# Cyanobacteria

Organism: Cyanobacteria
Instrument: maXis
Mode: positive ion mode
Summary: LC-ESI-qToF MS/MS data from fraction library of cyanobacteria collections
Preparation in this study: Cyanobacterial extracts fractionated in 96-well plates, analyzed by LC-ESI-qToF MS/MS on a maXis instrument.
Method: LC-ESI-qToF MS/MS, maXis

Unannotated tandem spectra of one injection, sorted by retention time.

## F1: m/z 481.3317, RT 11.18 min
m/e|intensity
111.0531|164
189.1521|158
210.1185|180
232.0047|193
251.0849|148
257.2964|164
268.0934|164
277.9765|145
343.2179|145
373.2038|167
436.7555|174
441.2961|1000
442.2994|328
443.3107|177

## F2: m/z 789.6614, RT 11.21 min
m/e|intensity
207.1018|583
226.9498|650
235.0995|644
279.0885|571
297.1003|509
430.9107|503
515.8891|577
566.8902|509
677.4188|1000
678.4258|638
729.5292|921
786.5282|829
786.5897|657
787.5854|688

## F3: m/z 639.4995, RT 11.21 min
m/e|intensity
122.0687|439
226.9543|431
230.9935|479
273.1343|585
276.1317|463
283.2632|1000
298.1626|406
301.9091|455
350.1960|431
362.9292|553
455.3038|512
569.3079|504
596.3254|423
637.5210|504

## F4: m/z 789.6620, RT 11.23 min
m/e|intensity
226.9508|450
235.0970|287
251.0869|293
257.1041|234
279.0849|538
280.0910|405
447.9003|337
617.3969|349
618.4035|305
675.4831|314
677.4209|417
678.4453|225
729.5235|1000
787.4758|272

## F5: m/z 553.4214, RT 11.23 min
m/e|intensity
136.1148|59
219.0847|58
254.2770|68
265.9644|170
417.9018|93
441.2116|164
441.2672|66
497.2770|1000
498.2849|360
499.2860|59
511.3814|74
550.6312|265
551.3569|483
551.6345|91

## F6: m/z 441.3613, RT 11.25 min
m/e|intensity
85.9964|54
226.9566|47
242.2854|54
265.2154|52
325.1494|41
371.1615|104
372.1776|74
406.2215|55
438.2372|74
438.5038|1000
438.8637|50
439.2274|43
439.3589|52
439.5073|683

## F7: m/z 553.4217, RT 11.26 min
m/e|intensity
213.0744|93
232.1297|90
254.1440|87
350.9455|83
419.1319|79
435.2280|96
441.2191|138
465.5395|106
497.2777|1000
498.2869|250
550.6310|442
551.3555|735
551.6283|168
551.8328|83

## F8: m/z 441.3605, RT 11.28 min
m/e|intensity
132.9898|62
171.0036|56
260.9004|55
263.0938|52
275.0325|51
311.1978|51
371.1606|110
414.7558|62
438.2389|169
438.5034|1000
439.2579|124
439.2664|111
439.3503|60
439.5045|574

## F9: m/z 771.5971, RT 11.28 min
m/e|intensity
122.0965|492
158.9648|889
226.9511|1000
244.1689|189
265.9622|246
294.9543|212
311.9353|185
335.2178|296
362.9242|485
430.9156|377
432.9159|212
498.9041|374
566.8865|256
634.8701|418

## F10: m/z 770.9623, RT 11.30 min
m/e|intensity
122.0934|359
158.9635|337
226.9512|1000
265.9634|190
294.9442|208
362.9265|323
430.9136|170
431.9421|116
498.9006|271
566.8952|381
634.8702|427
702.6543|112
767.7822|100
769.4620|130

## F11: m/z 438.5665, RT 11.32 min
m/e|intensity
109.0642|651
120.9900|636
134.9985|727
137.0571|636
214.2614|667
235.2020|803
242.2781|1000
271.9856|818
277.9843|636
302.2285|651
305.1621|712
371.1614|636
436.2211|712
436.8904|682

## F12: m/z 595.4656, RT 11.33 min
m/e|intensity
201.0698|464
226.2588|484
231.1215|484
243.1217|845
252.8717|484
254.2901|474
259.9086|484
388.8532|783
456.8396|505
509.2832|464
525.2893|1000
526.2916|536
562.8936|505
593.3383|876

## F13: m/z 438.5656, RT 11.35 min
m/e|intensity
167.0098|380
214.2553|354
242.2788|363
253.0666|310
315.1537|363
331.1800|345
346.7857|319
371.1613|1000
389.1596|345
400.1127|389
406.2096|752
406.7190|345
423.2401|327
435.2198|327

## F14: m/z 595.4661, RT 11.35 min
m/e|intensity
158.9619|405
177.0844|414
191.9931|440
209.1426|405
226.9558|775
229.1020|396
245.1121|448
256.9623|440
280.3046|440
282.3241|508
327.2231|405
362.9280|888
525.2895|1000
571.3183|422

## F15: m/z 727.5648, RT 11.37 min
m/e|intensity
158.9656|320
184.8968|206
216.9257|202
226.9520|356
252.8766|194
415.2262|194
514.8345|229
525.9234|190
551.3488|209
673.8975|194
685.4332|1000
686.4310|395
687.4564|225
714.2214|245

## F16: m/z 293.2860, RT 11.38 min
m/e|intensity
102.0888|86
123.9450|116
142.1308|109
158.8295|88
158.9635|935
160.1333|1000
226.9529|394
227.9541|56
273.2155|403
274.2324|100
275.2141|88
279.1697|109
291.1419|250
291.1954|134

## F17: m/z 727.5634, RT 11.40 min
m/e|intensity
122.0694|270
130.1622|281
158.9628|258
168.0016|258
197.9755|253
200.1062|242
206.0895|247
315.0364|270
388.2698|242
592.8041|393
685.4318|1000
686.4367|584
723.5273|483
725.7395|247

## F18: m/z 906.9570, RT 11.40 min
m/e|intensity
158.9671|135
226.9525|1000
265.9618|107
294.9424|104
315.0399|111
362.9273|215
430.9159|198
498.8988|139
634.8748|341
702.8638|291
770.8550|211
771.8600|137
903.5742|144
904.5511|196

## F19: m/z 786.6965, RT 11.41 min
m/e|intensity
107.9669|491
226.9541|1000
243.9426|641
265.9608|741
279.0927|842
297.0919|725
362.9283|758
566.8893|583
651.8594|650
707.5647|716
719.8533|575
729.5269|658
730.5252|592
784.5790|867

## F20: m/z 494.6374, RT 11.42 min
m/e|intensity
136.1104|198
141.1308|219
141.1616|336
158.9634|433
226.9520|1000
242.2858|482
243.2915|211
270.3142|360
274.7786|211
362.9299|425
455.3109|530
456.3235|324
463.2754|372
492.3171|198

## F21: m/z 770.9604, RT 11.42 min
m/e|intensity
158.9650|108
226.9532|1000
265.9622|118
294.9449|91
319.9036|87
362.9297|212
430.9197|100
431.9243|87
469.9222|103
476.9732|93
498.9089|167
566.8829|130
634.8787|161
702.8583|118

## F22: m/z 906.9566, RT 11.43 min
m/e|intensity
226.9526|1000
227.9499|130
328.1487|115
362.9274|377
430.9185|153
439.3015|109
566.8884|111
634.8870|192
635.8561|126
702.8588|171
770.8478|264
903.5654|320
904.5718|169
904.7087|134

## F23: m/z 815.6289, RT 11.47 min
m/e|intensity
135.0030|218
150.1289|389
158.9657|367
175.9623|295
184.9022|231
226.9509|1000
280.0847|197
340.9630|205
367.0952|201
515.8980|222
647.4464|205
682.1409|273
813.6102|214
813.7237|256

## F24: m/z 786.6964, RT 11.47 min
m/e|intensity
158.9585|260
187.0732|227
226.9530|572
251.0910|227
261.0768|401
279.0874|1000
297.1010|351
353.1619|224
447.8990|245
617.3975|413
674.4483|230
729.5322|460
730.5395|283
784.5602|215

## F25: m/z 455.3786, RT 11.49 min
m/e|intensity
245.0775|393
289.0857|384
290.0858|402
305.0016|384
315.1585|411
385.1460|402
396.1815|384
412.1903|438
452.5116|973
452.8073|393
453.2227|402
453.2690|384
453.2969|482
453.5239|1000

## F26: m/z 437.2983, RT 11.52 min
m/e|intensity
184.8877|534
188.9940|478
214.2600|625
215.0890|568
242.2852|500
243.9388|455
252.8765|511
298.0877|545
301.1324|591
320.8804|478
375.2642|455
381.3443|637
435.2265|807
435.2893|1000

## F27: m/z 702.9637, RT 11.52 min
m/e|intensity
158.9639|283
177.1652|109
226.9501|678
294.9362|139
362.9282|322
401.9294|109
430.9166|1000
431.9203|141
498.9018|144
566.8889|235
698.9833|222
699.4417|109
699.5051|157
701.4025|130

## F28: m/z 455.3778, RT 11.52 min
m/e|intensity
184.8886|797
218.9201|260
243.1253|266
249.1690|350
313.1313|266
320.1240|260
324.3639|271
352.2911|333
371.1243|271
383.1844|316
452.5169|1000
453.2543|271
453.3066|299
453.5226|695

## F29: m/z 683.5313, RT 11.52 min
m/e|intensity
173.1623|344
174.9895|464
226.9540|1000
243.9606|472
284.9071|408
305.2103|448
362.9240|408
368.3198|416
385.2281|392
401.2402|416
510.9496|344
613.3344|536
614.3524|440
681.6014|552

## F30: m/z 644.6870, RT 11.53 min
m/e|intensity
158.9647|613
226.9508|1000
227.1335|411
242.8494|395
247.8205|411
265.9872|452
283.2607|484
362.9333|444
372.1603|419
385.1660|452
641.4653|766
641.5900|532
642.3446|500
642.4676|871

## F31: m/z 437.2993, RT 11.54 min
m/e|intensity
108.0813|836
127.1511|709
158.9650|873
239.1488|818
266.9780|1000
268.2996|782
303.1976|964
320.8683|818
348.1914|727
350.1621|927
363.1638|745
371.1016|836
371.1713|818
403.3192|727

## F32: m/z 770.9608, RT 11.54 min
m/e|intensity
158.9653|204
164.0605|137
226.9523|1000
265.9613|130
294.9322|175
362.9256|626
430.9228|242
498.9070|578
566.8827|415
634.8783|259
635.8727|141
702.8670|297
721.3919|130
768.4955|141

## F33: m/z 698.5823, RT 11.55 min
m/e|intensity
122.0955|159
158.9629|208
226.9513|1000
311.2961|232
362.9246|474
430.9116|721
438.2054|154
498.9016|164
566.8860|529
634.8724|281
695.5574|174
696.0175|180
696.5125|159
696.6451|149

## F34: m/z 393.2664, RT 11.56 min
m/e|intensity
123.9406|415
157.0491|521
158.9640|1000
188.0325|383
226.9530|1000
256.9719|617
265.9679|415
284.8168|415
321.9212|404
323.0611|638
325.1316|394
347.2009|489
386.3620|617
391.1642|500

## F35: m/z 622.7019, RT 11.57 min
m/e|intensity
223.1745|86
264.2687|1000
265.2687|160
282.2830|236
283.2888|110
533.2410|87
557.8861|84
561.4637|79
586.5813|91
604.6074|389
605.6067|233
619.3899|106
620.4092|90
620.9222|87

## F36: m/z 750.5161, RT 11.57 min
m/e|intensity
158.9618|102
226.9521|299
304.9882|81
315.1984|95
430.9099|86
453.2528|87
645.6000|108
709.3834|1000
710.3804|592
711.3798|592
712.3869|202
713.3890|87
746.8365|118
747.8374|90

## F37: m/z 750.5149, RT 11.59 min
m/e|intensity
226.9504|119
296.0303|54
411.2260|57
566.8752|61
653.3174|99
683.4422|72
703.4674|57
709.3814|1000
710.3825|393
711.3796|708
712.3848|375
713.3859|114
747.8460|83
748.5772|54

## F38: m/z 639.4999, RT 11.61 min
m/e|intensity
150.1319|453
155.0651|717
172.0640|509
199.0962|557
252.8825|547
283.2684|651
302.2137|462
311.2929|613
352.9034|453
354.8948|472
569.3344|887
634.9044|462
636.4466|1000
637.4964|538

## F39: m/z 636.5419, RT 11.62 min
m/e|intensity
158.9641|646
226.9501|1000
283.2661|271
362.9247|917
363.9216|244
430.9125|786
498.9065|327
569.3083|643
633.1136|387
633.3857|244
633.4286|406
633.4832|301
634.1021|365
634.4525|353

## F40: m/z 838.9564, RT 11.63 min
m/e|intensity
176.1337|109
226.9504|1000
362.9219|263
430.9145|152
447.9006|144
498.8936|275
566.8893|251
634.8739|200
673.8833|123
702.8591|265
703.8582|105
703.9255|121
771.4305|103
785.0358|111

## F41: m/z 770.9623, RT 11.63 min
m/e|intensity
158.9656|94
226.9516|1000
294.9377|158
362.9268|388
363.9246|95
364.9363|100
401.9451|80
430.9145|127
498.8997|162
500.8993|67
522.3467|67
566.8826|108
634.8770|256
702.8546|193

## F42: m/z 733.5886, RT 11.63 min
m/e|intensity
173.0863|192
207.1013|350
226.9512|1000
251.0901|282
252.0939|227
362.9285|412
430.9186|529
498.8987|237
561.3401|357
563.3537|306
621.3553|457
622.3704|220
673.4685|392
729.4890|241

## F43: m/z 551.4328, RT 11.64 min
m/e|intensity
136.1219|607
221.2431|619
226.9583|536
270.3206|619
287.1381|702
298.6822|702
314.7529|619
415.2744|547
465.2427|560
481.2615|1000
481.3588|762
482.2642|893
485.2476|607
487.3363|523

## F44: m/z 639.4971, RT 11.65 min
m/e|intensity
108.0916|567
226.9495|732
243.1814|680
265.2868|546
362.9305|752
364.9239|680
440.9630|773
520.5754|649
522.6159|536
569.3084|794
636.4429|1000
636.5666|752
637.3870|918
637.4528|618

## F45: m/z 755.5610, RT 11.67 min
m/e|intensity
158.9625|54
226.9523|71
362.9277|58
684.4402|51
694.3524|45
696.3531|47
697.3533|48
709.4028|48
710.3848|320
711.3795|1000
712.3838|542
713.3866|162
751.4968|53
753.4945|74

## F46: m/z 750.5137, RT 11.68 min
m/e|intensity
693.3507|37
709.3818|1000
710.3853|498
711.3813|542
712.3805|255
713.3849|45
748.5392|41

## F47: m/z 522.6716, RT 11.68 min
m/e|intensity
184.8868|1000
201.0386|450
245.1152|434
252.8807|425
255.2873|392
268.2670|375
270.3149|717
320.8673|742
367.2135|525
381.1550|384
387.1759|384
483.3414|484
485.7832|484
519.8344|434

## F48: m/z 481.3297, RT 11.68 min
m/e|intensity
232.1328|403
245.1401|411
298.0262|387
341.1468|371
359.1479|395
392.1761|347
407.2168|379
441.2940|1000
442.2995|814
462.5118|411
463.8924|403
474.8029|452
478.2779|444
479.2866|411

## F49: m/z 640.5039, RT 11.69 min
m/e|intensity
92.0486|733
108.0820|667
226.9475|720
255.2269|600
283.2660|1000
287.1520|667
340.8969|627
371.1515|640
393.9119|600
399.6710|653
567.3727|853
569.3156|987
637.3425|747
638.7825|867

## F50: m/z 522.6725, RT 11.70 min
m/e|intensity
270.3089|849
283.1433|712
309.1967|740
455.2985|1000
464.5181|863
480.5083|890
480.5606|767
483.3517|794
485.2840|794
487.3587|849
487.5125|712
490.7779|726
492.5648|753
500.8621|904

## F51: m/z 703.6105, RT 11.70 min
m/e|intensity
129.9872|209
158.9632|358
226.9511|1000
227.9545|176
289.1010|182
345.1633|360
362.9234|349
401.2241|182
430.9116|762
479.2631|316
498.8975|313
566.8931|193
591.3893|491
592.3901|269

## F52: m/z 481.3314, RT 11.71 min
m/e|intensity
149.0225|339
226.9487|528
243.9400|528
257.1025|354
268.2858|323
276.9333|362
286.3129|409
293.1715|323
434.9373|362
441.3002|1000
442.3024|378
477.7817|370
478.4866|520
479.2495|874

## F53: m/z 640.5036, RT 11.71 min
m/e|intensity
148.9399|220
226.9506|401
283.2633|1000
300.9617|414
311.2952|304
375.2036|260
481.2981|242
513.1877|220
557.2620|238
569.3112|313
602.3506|211
637.4351|216
638.2160|308
638.4028|255

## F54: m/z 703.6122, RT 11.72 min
m/e|intensity
147.1138|152
158.9659|292
226.9529|621
345.1615|215
362.9277|481
367.1375|198
430.9142|472
431.9111|157
479.2630|403
498.9036|292
566.8878|209
591.3866|1000
592.3871|314
701.3845|168

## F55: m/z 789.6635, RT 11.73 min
m/e|intensity
158.9633|349
208.1078|284
226.9547|1000
233.0784|315
243.9355|214
251.0898|388
252.0956|251
263.1584|388
279.0888|905
297.1008|349
651.8571|214
709.3827|572
711.3779|394
729.5232|223

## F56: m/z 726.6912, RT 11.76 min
m/e|intensity
158.0206|458
233.0797|425
235.0676|425
247.9803|417
253.0705|941
273.1320|475
279.0911|958
439.2722|575
524.8655|458
657.3676|650
685.4355|800
686.4250|800
686.4536|1000
723.5185|575

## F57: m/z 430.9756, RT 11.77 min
m/e|intensity
90.9747|55
158.9629|213
175.1076|48
203.9630|48
226.9508|1000
227.9514|63
294.9361|89
362.9145|63
415.2571|68
427.2765|42
428.2782|70
429.2105|64
429.3179|142
429.3668|91

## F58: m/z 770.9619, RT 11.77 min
m/e|intensity
90.9747|175
158.9665|505
226.9514|1000
265.9616|167
362.9236|390
430.9126|213
498.9024|525
566.8816|161
591.3884|149
634.8793|209
702.8627|129
703.5107|457
704.5078|261
705.5175|171

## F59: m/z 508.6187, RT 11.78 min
m/e|intensity
226.9469|480
243.1216|424
256.2626|1000
265.9615|360
279.1157|376
366.0389|392
371.1558|560
371.1793|568
383.8733|448
439.1585|400
441.2919|608
505.3391|576
505.5564|392
506.2919|560

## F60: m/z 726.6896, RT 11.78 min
m/e|intensity
158.9645|484
181.0501|516
182.0550|340
226.9514|931
253.0707|723
305.1748|459
422.9196|365
439.2691|509
477.3144|434
616.3834|390
685.4345|1000
686.4644|472
709.3884|358
724.8387|340

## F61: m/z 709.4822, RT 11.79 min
m/e|intensity
226.9498|415
325.0411|145
346.1737|177
362.9266|139
377.1780|133
572.9187|135
592.3906|147
644.5938|1000
645.6021|173
664.4427|135
705.5181|415
706.4409|149
706.5158|242
707.4911|162

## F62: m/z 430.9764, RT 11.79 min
m/e|intensity
103.0378|51
149.0246|59
158.9646|120
167.0325|62
184.8937|60
226.9526|1000
227.9567|116
292.9325|52
313.2963|54
362.9229|58
415.2509|80
429.2866|89
429.3196|129
429.3853|53

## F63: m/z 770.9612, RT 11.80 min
m/e|intensity
150.1273|160
158.9647|292
226.9518|1000
362.9258|354
401.9403|196
430.9130|314
498.9020|343
566.8914|330
702.8618|147
703.5109|829
704.5129|387
705.5191|218
768.4625|141
769.4375|152

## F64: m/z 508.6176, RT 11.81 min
m/e|intensity
97.1006|679
111.1224|607
116.1086|679
126.9333|726
139.0767|655
155.0676|738
156.0777|584
175.0393|667
226.9471|1000
244.9994|643
256.2658|953
371.1626|822
438.2362|774
441.2915|976

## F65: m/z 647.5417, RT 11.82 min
m/e|intensity
158.9630|36
195.0604|40
226.9516|42
349.1308|47
362.9243|35
423.1962|62
430.9171|54
535.3255|175
536.3298|85
537.3329|41
644.3539|45
644.5958|1000
645.4974|50
645.6001|579

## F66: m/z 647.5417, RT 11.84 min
m/e|intensity
158.9650|106
226.9506|86
335.2199|88
405.1868|148
423.2003|229
424.2071|147
455.3258|100
461.2538|110
479.2634|139
535.3237|918
536.3246|197
537.3290|130
644.5943|1000
645.5974|956

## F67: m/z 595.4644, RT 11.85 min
m/e|intensity
199.0939|368
201.0698|333
226.9520|660
252.8674|535
268.2932|326
325.0540|354
362.9287|660
464.5314|479
492.5862|403
506.5744|875
511.2158|368
525.2831|1000
526.2975|410
553.4343|465

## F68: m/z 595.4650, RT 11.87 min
m/e|intensity
151.9713|297
158.9628|424
189.1309|337
274.1424|343
287.1486|471
349.1909|302
362.9290|424
461.2005|372
492.5782|314
525.2942|1000
526.2862|605
553.4500|325
593.3300|325
593.3812|349

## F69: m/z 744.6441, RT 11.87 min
m/e|intensity
125.1086|69
200.9512|74
226.9525|132
265.9640|119
329.2455|67
333.0765|104
363.9302|69
469.9242|83
630.3807|75
632.4003|86
709.3828|1000
741.5449|81
741.7731|70
742.5182|142

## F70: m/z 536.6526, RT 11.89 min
m/e|intensity
129.9872|311
224.9377|230
226.9489|609
240.0945|238
265.9639|1000
284.2950|306
284.3334|238
285.2969|323
366.1335|222
387.1682|194
402.9637|202
453.7874|306
494.5312|323
510.5590|202

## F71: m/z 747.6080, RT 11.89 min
m/e|intensity
226.9507|31
693.3491|50
709.3803|1000
710.3838|386
711.3815|311
712.3813|45
744.5405|41

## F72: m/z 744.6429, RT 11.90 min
m/e|intensity
205.0878|168
226.9512|254
251.0903|366
362.9327|162
469.9227|132
575.3524|179
631.4023|118
633.4263|133
635.3718|203
653.3027|108
687.4797|137
694.3721|118
709.3783|1000
742.5225|331

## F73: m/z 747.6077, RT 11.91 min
m/e|intensity
205.0872|44
233.0845|44
251.0920|220
463.2321|48
575.3557|73
635.3839|37
687.4837|41
688.4949|48
709.3821|1000
710.3851|534
711.3833|379
712.3815|89
745.5288|39
745.8342|38

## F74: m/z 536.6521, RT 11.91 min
m/e|intensity
119.8568|265
199.0969|254
226.9521|297
265.9634|746
284.2932|1000
327.7277|249
340.3515|297
354.9374|254
382.4106|265
426.7933|276
469.4898|324
494.5210|384
533.8530|254
534.8420|286

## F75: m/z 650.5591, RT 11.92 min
m/e|intensity
167.0708|258
185.0839|374
195.0621|367
213.0772|588
226.9523|524
265.9686|367
362.9229|211
379.9110|286
477.3160|429
537.3386|262
589.4368|231
590.4491|255
647.4478|918
648.4519|1000

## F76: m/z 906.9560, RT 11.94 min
m/e|intensity
158.9658|126
226.9531|1000
265.9661|136
362.9299|314
430.9181|157
498.9063|134
634.8785|388
702.8604|124
770.8585|314
838.8362|132
903.5624|326
904.5790|283
904.7603|118
905.0999|136

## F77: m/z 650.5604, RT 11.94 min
m/e|intensity
149.0610|224
158.9666|258
195.0626|245
213.0794|408
226.9502|617
379.9190|196
423.2064|196
430.9167|224
447.9067|255
535.3355|212
537.3525|396
590.4417|319
647.4481|1000
648.4515|435

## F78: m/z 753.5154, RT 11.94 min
m/e|intensity
226.9525|146
252.0952|55
362.9295|63
430.9110|64
653.3113|53
683.4313|54
693.3556|64
695.3482|100
709.3812|999
710.3846|736
711.3812|1000
712.3851|375
713.3854|130
751.6185|65

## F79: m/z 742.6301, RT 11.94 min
m/e|intensity
226.9518|1000
233.0892|327
251.0927|946
265.9563|495
269.1020|312
308.1576|356
460.2652|361
463.2238|307
469.9406|386
515.3250|327
575.3515|599
630.3862|446
684.5214|297
687.4766|703

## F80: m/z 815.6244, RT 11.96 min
m/e|intensity
150.1252|1000
189.0847|490
226.9536|898
233.0768|561
251.0925|480
362.9342|531
368.1680|520
403.2039|510
430.9154|725
634.9119|541
745.4534|531
747.5031|857
748.5050|908
812.9177|561

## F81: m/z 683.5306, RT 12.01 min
m/e|intensity
122.0956|595
150.1343|468
226.9493|1000
239.0935|460
265.9679|437
285.0082|968
341.0133|484
357.0807|619
362.9276|706
411.1372|484
429.0878|500
447.8997|452
613.3444|437
681.4133|579

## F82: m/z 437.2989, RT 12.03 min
m/e|intensity
129.9886|703
165.0127|640
175.0610|718
230.1154|1000
252.8834|640
290.9888|875
317.2262|640
320.8567|640
353.2935|687
367.1415|734
434.2945|952
434.7555|640
435.2186|640
435.2766|672

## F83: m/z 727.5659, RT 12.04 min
m/e|intensity
250.1465|104
267.1572|86
294.9327|91
420.8855|89
430.9262|87
477.3216|82
524.8293|99
595.8797|122
685.4387|1000
685.5071|138
686.4409|422
687.4363|107
723.5032|92
725.5318|132

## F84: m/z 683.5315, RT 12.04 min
m/e|intensity
159.9703|625
174.9451|778
214.1159|1000
236.1521|750
243.1351|625
265.9649|611
266.2245|625
271.1594|750
479.2929|667
483.2697|667
533.2462|750
613.3524|764
619.4045|667
629.5831|625

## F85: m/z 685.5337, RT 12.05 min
m/e|intensity
115.1120|70
136.1107|53
214.9669|57
226.9538|88
227.0978|55
310.9001|68
398.1931|54
522.6257|55
566.8854|83
576.7587|58
617.5687|94
656.5167|59
682.5974|60
683.4357|1000

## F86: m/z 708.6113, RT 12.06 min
m/e|intensity
158.9642|114
226.9555|90
384.1363|94
436.9406|93
439.2034|130
440.2033|142
495.2671|1000
496.2709|169
551.3267|517
552.3354|118
607.3891|213
663.4528|560
664.4582|312
705.5008|165

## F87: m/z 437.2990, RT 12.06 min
m/e|intensity
120.0791|467
173.1208|641
187.1933|424
188.9944|489
197.9782|424
236.9111|424
252.0456|500
265.9659|424
301.1745|511
347.1531|446
371.1993|446
396.4163|435
434.2287|511
434.3050|1000

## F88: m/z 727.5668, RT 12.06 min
m/e|intensity
226.9561|48
685.4352|1000
686.4399|493
687.4402|164

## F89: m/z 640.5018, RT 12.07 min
m/e|intensity
199.0941|677
226.9495|1000
227.0169|378
283.2576|622
311.2984|890
359.8804|386
362.9444|417
375.2420|394
440.3663|417
469.9340|646
498.2924|441
570.3083|527
637.5167|409
638.5964|583

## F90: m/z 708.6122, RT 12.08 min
m/e|intensity
226.9505|74
307.1243|57
439.2025|313
440.2055|173
495.2654|1000
496.2703|357
497.2821|61
551.3281|472
552.3346|190
607.3915|284
608.3958|63
663.4525|590
664.4553|329
665.4609|135

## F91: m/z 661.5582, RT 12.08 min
m/e|intensity
179.0715|373
197.0847|220
225.0730|381
362.9284|178
383.1396|244
437.2110|220
439.2009|497
495.2631|1000
496.2717|411
549.3423|316
550.3411|287
551.3217|284
607.3931|210
608.3948|190
